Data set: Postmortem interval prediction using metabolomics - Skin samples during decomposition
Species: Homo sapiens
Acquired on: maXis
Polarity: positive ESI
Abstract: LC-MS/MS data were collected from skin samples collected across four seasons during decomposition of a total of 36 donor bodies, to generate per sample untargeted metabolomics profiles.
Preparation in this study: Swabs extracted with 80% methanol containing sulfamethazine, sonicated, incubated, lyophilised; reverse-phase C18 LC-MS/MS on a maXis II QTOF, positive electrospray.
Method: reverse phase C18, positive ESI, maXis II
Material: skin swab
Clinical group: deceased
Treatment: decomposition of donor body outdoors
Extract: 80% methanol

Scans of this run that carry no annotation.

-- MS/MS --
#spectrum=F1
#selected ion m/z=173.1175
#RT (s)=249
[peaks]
89.9075 : 10%
109.1001 : 58%
116.9652 : 6%
119.0794 : 13%
137.0926 : 25%
151.0667 : 10%
154.0756 : 6%
155.0753 : 16%
155.1119 : 53%
173.1149 : 100%

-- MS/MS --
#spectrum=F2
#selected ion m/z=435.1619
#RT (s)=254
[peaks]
119.0791 : 1%
148.9151 : 1%
187.0825 : 1%
227.1161 : 1%
233.0849 : 1%
235.1280 : 1%
265.1346 : 1%
277.1041 : 1%
340.7657 : 1%
415.2568 : 1%
418.2449 : 1%
433.1376 : 1%
433.2043 : 7%
435.1594 : 100%

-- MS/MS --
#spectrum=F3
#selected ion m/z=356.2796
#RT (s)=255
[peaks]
95.0818 : 34%
124.0693 : 44%
137.0566 : 55%
143.0649 : 38%
163.0842 : 32%
172.1192 : 48%
175.0849 : 42%
175.1122 : 66%
235.1213 : 100%
236.1372 : 57%
239.1490 : 34%
240.1333 : 42%
241.1048 : 34%
354.2301 : 65%

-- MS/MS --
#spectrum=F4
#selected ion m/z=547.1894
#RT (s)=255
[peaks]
233.0784 : 24%
261.1005 : 9%
333.1077 : 5%
337.1024 : 100%
338.1031 : 25%
545.2800 : 6%
545.3491 : 6%

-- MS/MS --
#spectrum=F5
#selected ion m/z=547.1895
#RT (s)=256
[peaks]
233.0793 : 19%
261.1049 : 6%
307.1550 : 6%
337.1018 : 100%
338.1006 : 12%
339.1091 : 5%
544.2526 : 4%
545.3140 : 4%

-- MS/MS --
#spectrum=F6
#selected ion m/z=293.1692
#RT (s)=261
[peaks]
93.0698 : 14%
105.0705 : 16%
121.0540 : 15%
123.0456 : 23%
177.0914 : 20%
191.1456 : 15%
218.1604 : 14%
233.1143 : 21%
235.1400 : 18%
269.0731 : 15%
277.1643 : 17%
277.2122 : 16%
291.2342 : 15%
293.1673 : 100%

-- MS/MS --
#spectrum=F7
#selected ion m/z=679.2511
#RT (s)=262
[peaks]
337.0496 : 10%
337.1009 : 56%
338.1103 : 13%
351.2199 : 7%
365.1300 : 100%
365.1997 : 5%
366.1368 : 30%
367.1523 : 7%
445.2386 : 5%

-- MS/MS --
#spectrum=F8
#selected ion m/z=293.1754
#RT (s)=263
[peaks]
93.0688 : 51%
105.0700 : 52%
121.0712 : 51%
123.0422 : 87%
125.0930 : 100%
127.0861 : 53%
135.1098 : 54%
177.1212 : 51%
179.1457 : 59%
183.1045 : 52%
191.1036 : 54%
221.0309 : 60%
253.1430 : 57%
277.1915 : 59%

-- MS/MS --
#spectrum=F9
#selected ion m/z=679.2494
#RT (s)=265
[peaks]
335.1782 : 4%
337.1012 : 58%
338.1001 : 11%
363.2063 : 4%
365.0592 : 5%
365.1303 : 100%
366.1351 : 27%
367.2110 : 5%

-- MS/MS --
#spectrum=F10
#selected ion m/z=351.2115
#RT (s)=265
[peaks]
143.0728 : 5%
179.1804 : 4%
196.1314 : 3%
204.1559 : 3%
209.0768 : 4%
250.1112 : 3%
254.0442 : 4%
266.1673 : 3%
293.1162 : 4%
294.1766 : 3%
349.1646 : 12%
349.1958 : 11%
349.2421 : 6%
351.2096 : 100%

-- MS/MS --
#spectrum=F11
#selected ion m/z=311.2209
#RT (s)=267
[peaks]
163.0978 : 33%
168.9437 : 32%
171.0988 : 30%
193.1235 : 36%
200.1520 : 29%
247.2136 : 28%
265.1915 : 29%
265.2205 : 28%
275.1983 : 66%
281.1028 : 30%
293.2143 : 100%
295.2285 : 30%
309.1628 : 45%
309.1960 : 71%

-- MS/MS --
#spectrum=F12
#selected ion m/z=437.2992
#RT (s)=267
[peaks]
123.0444 : 5%
131.0730 : 5%
141.0560 : 5%
155.0746 : 6%
292.2042 : 6%
337.2574 : 5%
353.1769 : 5%
391.1026 : 6%
419.2789 : 6%
419.3182 : 5%
420.2379 : 7%
435.1856 : 6%
435.2609 : 39%
437.2979 : 100%

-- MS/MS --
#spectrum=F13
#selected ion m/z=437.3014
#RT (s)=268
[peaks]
127.0792 : 10%
140.1196 : 10%
166.0546 : 13%
215.1316 : 10%
239.0606 : 11%
261.2242 : 10%
279.0951 : 9%
285.1904 : 11%
291.1618 : 10%
293.1648 : 11%
419.2071 : 9%
419.2739 : 14%
435.2617 : 51%
437.3005 : 100%

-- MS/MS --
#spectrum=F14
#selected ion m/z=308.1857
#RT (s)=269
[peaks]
95.0423 : 56%
105.0276 : 77%
127.1074 : 100%
149.0641 : 58%
165.0667 : 63%
165.0957 : 58%
166.9536 : 63%
175.0989 : 54%
193.1034 : 60%
194.1536 : 60%
209.0949 : 56%
217.0886 : 56%
221.0933 : 80%
288.1764 : 57%

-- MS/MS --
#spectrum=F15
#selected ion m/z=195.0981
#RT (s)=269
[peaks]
81.0621 : 15%
82.9904 : 21%
91.0530 : 20%
105.0199 : 7%
111.9368 : 12%
136.8709 : 5%
139.0574 : 9%
149.1376 : 11%
159.1075 : 13%
163.8134 : 11%
168.8312 : 8%
177.1274 : 11%
195.0962 : 100%

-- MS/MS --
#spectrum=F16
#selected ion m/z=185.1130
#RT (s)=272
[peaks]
99.0473 : 9%
107.0813 : 16%
111.0844 : 10%
117.9225 : 6%
121.1014 : 16%
122.1045 : 14%
125.0897 : 16%
127.1099 : 14%
161.9463 : 15%
167.1061 : 8%
167.1406 : 4%
168.1179 : 18%
179.1180 : 10%
185.1129 : 100%

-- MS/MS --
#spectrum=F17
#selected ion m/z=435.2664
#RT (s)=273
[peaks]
225.0998 : 5%
227.1294 : 8%
248.1130 : 7%
261.1060 : 12%
262.1634 : 5%
383.3340 : 6%
399.2574 : 6%
401.2369 : 6%
416.2644 : 5%
417.1159 : 5%
433.1431 : 5%
433.2124 : 23%
433.2498 : 24%
435.2695 : 100%

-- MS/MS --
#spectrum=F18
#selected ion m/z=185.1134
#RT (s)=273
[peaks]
99.0375 : 6%
143.9581 : 9%
149.1251 : 12%
160.9741 : 9%
167.1094 : 30%
169.1214 : 8%
181.1248 : 9%
185.1158 : 100%

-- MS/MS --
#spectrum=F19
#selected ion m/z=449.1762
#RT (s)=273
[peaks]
125.0960 : 17%
149.0587 : 16%
189.1124 : 15%
203.1276 : 23%
227.1290 : 24%
233.0734 : 16%
241.1401 : 27%
245.1309 : 17%
259.1568 : 18%
429.2404 : 49%
430.2609 : 22%
447.2083 : 19%
447.2565 : 42%
449.1800 : 100%

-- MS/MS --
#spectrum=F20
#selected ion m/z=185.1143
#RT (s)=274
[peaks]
123.0860 : 25%
127.0913 : 16%
127.1093 : 22%
128.1046 : 3%
167.0612 : 17%
173.0582 : 24%
185.1162 : 100%

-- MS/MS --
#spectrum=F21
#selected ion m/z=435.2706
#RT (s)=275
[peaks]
95.0874 : 5%
105.0700 : 6%
125.0701 : 6%
185.0980 : 5%
189.1149 : 5%
228.1331 : 5%
235.0871 : 7%
261.1183 : 10%
265.1442 : 9%
365.1302 : 6%
416.3020 : 5%
433.2536 : 29%
433.2961 : 8%
435.2687 : 100%

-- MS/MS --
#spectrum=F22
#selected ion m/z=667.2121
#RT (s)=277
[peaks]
186.0575 : 6%
240.2287 : 6%
337.1055 : 55%
338.0934 : 18%
349.1990 : 7%
351.1778 : 6%
351.2228 : 14%
353.0968 : 100%
354.1081 : 14%
355.0922 : 9%
365.1407 : 10%
366.1379 : 7%
665.3248 : 6%
665.4183 : 11%

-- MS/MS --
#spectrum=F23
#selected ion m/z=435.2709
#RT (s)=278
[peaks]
227.1295 : 6%
231.1348 : 6%
249.1501 : 8%
275.1807 : 5%
279.1077 : 5%
349.1461 : 5%
416.2598 : 6%
417.2677 : 6%
433.0798 : 7%
433.1772 : 8%
433.2095 : 10%
433.2514 : 21%
433.3001 : 6%
435.2709 : 100%

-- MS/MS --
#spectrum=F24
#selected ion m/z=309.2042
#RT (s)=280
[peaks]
96.0546 : 15%
105.0257 : 14%
193.1295 : 15%
199.1089 : 14%
200.0857 : 15%
249.1801 : 16%
273.1798 : 14%
289.1715 : 14%
290.1749 : 22%
290.2116 : 16%
291.1880 : 21%
293.1796 : 14%
293.2083 : 34%
309.2018 : 100%

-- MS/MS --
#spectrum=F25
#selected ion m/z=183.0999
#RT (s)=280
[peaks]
107.0815 : 32%
121.0922 : 44%
123.0695 : 40%
125.9454 : 49%
137.0981 : 35%
147.1139 : 49%
159.9475 : 90%
159.9710 : 100%
165.0433 : 38%
165.1309 : 29%

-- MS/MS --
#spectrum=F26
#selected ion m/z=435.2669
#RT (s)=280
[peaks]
183.1027 : 4%
227.1216 : 6%
245.1352 : 5%
248.1724 : 5%
248.1984 : 10%
249.2119 : 5%
267.1690 : 4%
399.2554 : 5%
415.2476 : 6%
419.2886 : 5%
433.2294 : 23%
433.2642 : 22%
433.3264 : 5%
435.2695 : 100%

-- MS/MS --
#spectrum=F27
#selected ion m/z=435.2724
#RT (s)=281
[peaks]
123.1101 : 10%
131.0893 : 6%
134.0308 : 10%
186.0124 : 6%
199.1156 : 6%
248.1990 : 10%
261.1054 : 6%
304.1971 : 9%
311.1517 : 6%
420.9991 : 6%
433.1983 : 8%
433.2447 : 25%
433.2836 : 9%
435.2704 : 100%

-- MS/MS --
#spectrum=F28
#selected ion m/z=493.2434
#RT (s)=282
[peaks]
245.1496 : 19%
249.1089 : 26%
263.1779 : 17%
265.1986 : 24%
281.1836 : 18%
293.1770 : 25%
305.1332 : 20%
337.1044 : 17%
474.2347 : 17%
477.2945 : 17%
490.2916 : 16%
491.2280 : 30%
491.2827 : 59%
493.2443 : 100%

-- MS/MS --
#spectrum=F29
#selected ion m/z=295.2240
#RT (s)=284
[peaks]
82.0641 : 25%
85.0632 : 22%
97.0668 : 26%
135.1130 : 42%
167.1028 : 36%
171.0984 : 29%
183.1380 : 34%
215.1406 : 26%
259.1999 : 32%
277.1104 : 29%
277.1779 : 37%
277.2171 : 100%
279.1513 : 31%
279.2246 : 30%

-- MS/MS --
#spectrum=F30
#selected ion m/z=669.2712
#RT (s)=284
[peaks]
323.1822 : 13%
337.0947 : 17%
353.0795 : 11%
353.1067 : 19%
365.1021 : 9%
365.1337 : 11%
369.1647 : 9%
429.1666 : 8%
549.1969 : 15%
549.2247 : 12%
609.2330 : 21%
666.3873 : 9%
667.3560 : 13%
669.2626 : 100%

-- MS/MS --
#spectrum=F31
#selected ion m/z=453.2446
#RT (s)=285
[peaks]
139.1168 : 5%
189.1198 : 5%
211.1381 : 5%
227.1379 : 6%
233.0750 : 20%
234.0815 : 5%
291.1105 : 4%
292.1238 : 5%
296.1285 : 7%
354.1377 : 5%
451.1657 : 6%
451.2211 : 15%
451.2675 : 20%
453.2399 : 100%

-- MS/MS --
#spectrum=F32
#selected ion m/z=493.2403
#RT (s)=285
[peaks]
130.0601 : 8%
143.1064 : 4%
160.0986 : 5%
249.1031 : 6%
277.1130 : 5%
291.1969 : 6%
303.0297 : 4%
305.1418 : 7%
337.0941 : 9%
361.2041 : 8%
433.2624 : 4%
473.3370 : 5%
491.2696 : 19%
493.2398 : 100%

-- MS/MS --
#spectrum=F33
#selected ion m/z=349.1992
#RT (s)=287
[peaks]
105.0634 : 29%
111.0803 : 59%
137.0605 : 28%
150.0490 : 25%
163.0726 : 36%
177.0452 : 35%
189.1153 : 25%
205.1181 : 30%
263.0768 : 39%
303.1745 : 29%
304.1335 : 27%
317.0908 : 28%
333.2054 : 44%
347.1691 : 100%

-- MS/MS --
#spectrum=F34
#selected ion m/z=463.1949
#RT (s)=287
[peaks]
170.0730 : 12%
227.1075 : 5%
233.0790 : 8%
257.0766 : 5%
261.1031 : 7%
347.0647 : 6%
347.1110 : 9%
408.3072 : 4%
443.2527 : 6%
443.2857 : 7%
461.1826 : 5%
461.2366 : 9%
461.2893 : 8%
463.1949 : 100%

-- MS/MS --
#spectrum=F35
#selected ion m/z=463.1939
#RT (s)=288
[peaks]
105.0323 : 7%
111.0992 : 6%
170.0690 : 7%
207.0958 : 6%
233.0685 : 8%
243.0820 : 8%
248.1273 : 7%
256.1706 : 6%
261.1118 : 10%
347.1028 : 6%
443.2643 : 8%
461.2559 : 18%
461.3216 : 6%
463.1910 : 100%

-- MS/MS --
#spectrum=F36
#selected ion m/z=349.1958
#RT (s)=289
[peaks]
121.0326 : 14%
121.0633 : 14%
137.1290 : 13%
149.0607 : 14%
224.1416 : 14%
238.1097 : 14%
261.1999 : 17%
301.0282 : 16%
301.1314 : 26%
313.0492 : 15%
313.1888 : 14%
333.1855 : 24%
347.1714 : 17%
349.1931 : 100%

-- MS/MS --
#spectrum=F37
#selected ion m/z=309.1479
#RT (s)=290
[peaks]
83.0497 : 52%
159.0824 : 52%
162.0715 : 67%
173.1343 : 57%
189.0505 : 48%
207.1400 : 57%
241.0930 : 49%
245.1901 : 69%
253.1121 : 48%
265.1448 : 52%
291.1900 : 100%
293.2055 : 90%
307.1601 : 84%
307.1892 : 55%

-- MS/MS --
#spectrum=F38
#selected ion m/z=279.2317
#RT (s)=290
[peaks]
95.0848 : 13%
109.1008 : 9%
123.0821 : 8%
133.0989 : 8%
153.1300 : 6%
173.1170 : 7%
177.1214 : 11%
179.1824 : 6%
181.1235 : 9%
183.0865 : 7%
261.1982 : 13%
261.2193 : 15%
263.2422 : 8%
279.2282 : 100%

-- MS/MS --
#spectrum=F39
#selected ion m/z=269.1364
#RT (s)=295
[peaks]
97.0622 : 9%
121.0920 : 9%
192.0843 : 10%
205.1940 : 11%
229.2151 : 9%
249.1460 : 22%
249.1835 : 10%
251.0995 : 10%
251.1411 : 9%
251.1930 : 20%
252.1786 : 14%
255.2038 : 9%
267.1605 : 9%
269.1360 : 100%

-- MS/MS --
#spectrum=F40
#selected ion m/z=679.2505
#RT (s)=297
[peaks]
335.2151 : 5%
337.1073 : 55%
338.1044 : 12%
351.2060 : 4%
365.1330 : 100%
365.1989 : 4%
366.1375 : 24%
367.1489 : 5%
677.3676 : 5%
677.4132 : 5%

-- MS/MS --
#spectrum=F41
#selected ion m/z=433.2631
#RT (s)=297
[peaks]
137.0422 : 100%
138.0451 : 30%
233.0670 : 33%
276.1871 : 30%
282.0491 : 32%
292.1922 : 36%
293.2010 : 47%
413.1979 : 37%
413.2617 : 36%
415.2647 : 78%
416.2484 : 36%
416.2834 : 33%
431.2010 : 34%
431.2385 : 71%

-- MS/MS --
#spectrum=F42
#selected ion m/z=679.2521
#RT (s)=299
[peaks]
335.2122 : 6%
337.0252 : 4%
337.1034 : 58%
338.0987 : 12%
339.1017 : 4%
365.0457 : 5%
365.1359 : 100%
366.1428 : 22%
367.1302 : 4%
367.2111 : 5%
677.4545 : 4%

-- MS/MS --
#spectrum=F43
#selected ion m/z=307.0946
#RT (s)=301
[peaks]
109.0653 : 23%
122.0901 : 23%
140.0350 : 39%
149.0454 : 36%
153.0638 : 28%
180.1028 : 30%
193.1224 : 28%
201.1230 : 27%
249.1526 : 25%
261.1915 : 25%
289.1862 : 47%
291.1367 : 39%
291.1927 : 100%
305.1953 : 30%

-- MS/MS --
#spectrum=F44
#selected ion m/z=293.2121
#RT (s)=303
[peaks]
97.1039 : 29%
99.0791 : 19%
164.0772 : 21%
177.1213 : 20%
185.1187 : 19%
189.0112 : 15%
195.1474 : 17%
249.1422 : 15%
263.1563 : 21%
275.1861 : 40%
275.2065 : 36%
276.2055 : 30%
277.2133 : 100%
291.1970 : 19%

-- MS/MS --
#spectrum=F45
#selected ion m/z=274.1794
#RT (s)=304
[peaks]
91.0573 : 48%
95.0844 : 48%
97.0656 : 55%
99.0460 : 45%
100.0830 : 53%
105.0750 : 61%
121.0715 : 72%
122.0910 : 100%
125.0954 : 48%
173.1100 : 48%
191.1589 : 56%
227.1486 : 59%
237.1896 : 73%
256.1495 : 46%

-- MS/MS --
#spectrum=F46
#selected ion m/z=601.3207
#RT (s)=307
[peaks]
171.1037 : 22%
189.1111 : 19%
227.1071 : 21%
227.1297 : 44%
261.1076 : 26%
337.1002 : 29%
365.0899 : 20%
365.1334 : 100%
366.1463 : 23%
397.2107 : 23%
413.2147 : 56%
583.2904 : 38%
598.3306 : 47%
599.3186 : 25%

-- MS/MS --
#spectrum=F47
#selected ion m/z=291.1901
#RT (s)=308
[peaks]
91.0388 : 18%
95.0809 : 22%
123.0738 : 24%
137.1299 : 17%
176.1092 : 56%
217.1082 : 22%
233.0838 : 17%
248.0702 : 18%
253.2059 : 21%
265.1849 : 19%
274.1710 : 21%
275.2054 : 29%
289.1653 : 18%
291.1935 : 100%

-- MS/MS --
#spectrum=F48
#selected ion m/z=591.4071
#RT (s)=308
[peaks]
227.1299 : 16%
245.1366 : 18%
279.1471 : 13%
337.1153 : 17%
365.1409 : 13%
369.2222 : 19%
387.2479 : 16%
401.1835 : 12%
555.3448 : 13%
588.3167 : 12%
589.2579 : 13%
589.3077 : 19%
589.4089 : 30%
591.4052 : 100%

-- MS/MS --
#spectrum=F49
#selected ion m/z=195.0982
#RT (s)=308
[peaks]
177.1397 : 18%
189.0469 : 9%
190.9837 : 15%
195.0970 : 100%

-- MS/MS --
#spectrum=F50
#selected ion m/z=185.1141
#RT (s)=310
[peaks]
144.1335 : 1%
167.1071 : 2%
167.1436 : 6%
185.1167 : 100%

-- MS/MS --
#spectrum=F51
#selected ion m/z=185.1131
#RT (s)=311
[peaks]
105.0555 : 7%
108.0859 : 9%
127.1547 : 14%
151.0748 : 10%
153.1337 : 10%
167.2046 : 3%
185.1129 : 100%

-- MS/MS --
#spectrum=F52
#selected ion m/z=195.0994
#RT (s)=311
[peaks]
81.0682 : 14%
82.9796 : 9%
119.0896 : 14%
136.0815 : 13%
149.1313 : 11%
164.0615 : 11%
167.0717 : 19%
176.0692 : 13%
184.9587 : 4%
195.0973 : 100%

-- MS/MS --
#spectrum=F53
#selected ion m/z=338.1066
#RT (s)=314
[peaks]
99.0814 : 3%
135.0839 : 3%
147.1230 : 4%
161.1067 : 3%
163.1418 : 3%
164.1107 : 3%
179.0973 : 3%
199.0644 : 3%
238.1324 : 3%
308.8130 : 3%
321.6514 : 4%
323.1266 : 3%
336.2112 : 28%
338.1054 : 100%

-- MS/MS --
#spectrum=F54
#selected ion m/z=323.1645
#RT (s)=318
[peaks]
107.0743 : 10%
141.1107 : 11%
176.0837 : 23%
177.0783 : 15%
185.0858 : 10%
193.0781 : 12%
215.0933 : 11%
223.1283 : 11%
236.1397 : 11%
261.1801 : 12%
283.2531 : 12%
321.1115 : 33%
321.2018 : 27%
323.1638 : 100%

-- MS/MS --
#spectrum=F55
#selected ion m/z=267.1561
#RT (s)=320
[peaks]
135.0818 : 5%
147.1168 : 6%
155.1013 : 4%
164.1474 : 5%
171.1111 : 7%
171.1428 : 5%
183.0994 : 6%
199.0069 : 7%
207.0600 : 6%
231.0797 : 5%
249.1460 : 13%
265.1136 : 7%
265.1765 : 7%
267.1534 : 100%

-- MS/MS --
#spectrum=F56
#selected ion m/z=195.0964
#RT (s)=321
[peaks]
109.1049 : 8%
111.0779 : 8%
136.0676 : 7%
139.0392 : 8%
149.1094 : 8%
149.1319 : 11%
153.0864 : 8%
153.1502 : 3%
159.1182 : 7%
177.0903 : 8%
177.1333 : 4%
179.1032 : 6%
185.0490 : 7%
195.0965 : 100%

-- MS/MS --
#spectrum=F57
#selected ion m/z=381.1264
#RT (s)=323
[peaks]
93.0717 : 37%
111.1148 : 48%
133.1000 : 54%
149.0540 : 60%
175.1432 : 38%
179.1174 : 39%
193.1171 : 50%
209.1600 : 41%
247.0992 : 35%
307.2291 : 40%
361.1823 : 37%
365.2350 : 49%
379.1241 : 100%
379.2408 : 87%

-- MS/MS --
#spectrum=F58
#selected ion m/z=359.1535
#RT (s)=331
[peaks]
149.0580 : 55%
163.0404 : 19%
163.0737 : 100%
164.0765 : 22%
165.1147 : 12%
179.0696 : 13%
193.1020 : 20%
199.1085 : 10%
217.1498 : 15%
267.1376 : 19%
290.1493 : 13%
341.1919 : 14%
341.2323 : 12%
343.1500 : 11%

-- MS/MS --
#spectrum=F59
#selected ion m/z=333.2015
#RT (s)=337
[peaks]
105.0346 : 14%
121.0987 : 6%
149.0109 : 5%
149.0336 : 17%
149.0583 : 100%
179.0358 : 5%
183.1240 : 5%
279.2309 : 6%
297.2205 : 5%
299.2531 : 5%
315.1157 : 6%
316.1341 : 5%
331.1494 : 6%
333.1996 : 98%

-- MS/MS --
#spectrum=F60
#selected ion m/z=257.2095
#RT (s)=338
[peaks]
95.0855 : 18%
99.0822 : 15%
109.1038 : 25%
138.1296 : 17%
162.1305 : 20%
163.0100 : 23%
163.0703 : 35%
203.1566 : 24%
210.1611 : 18%
219.2133 : 15%
239.0802 : 20%
239.1298 : 58%
248.1986 : 14%
257.2074 : 100%
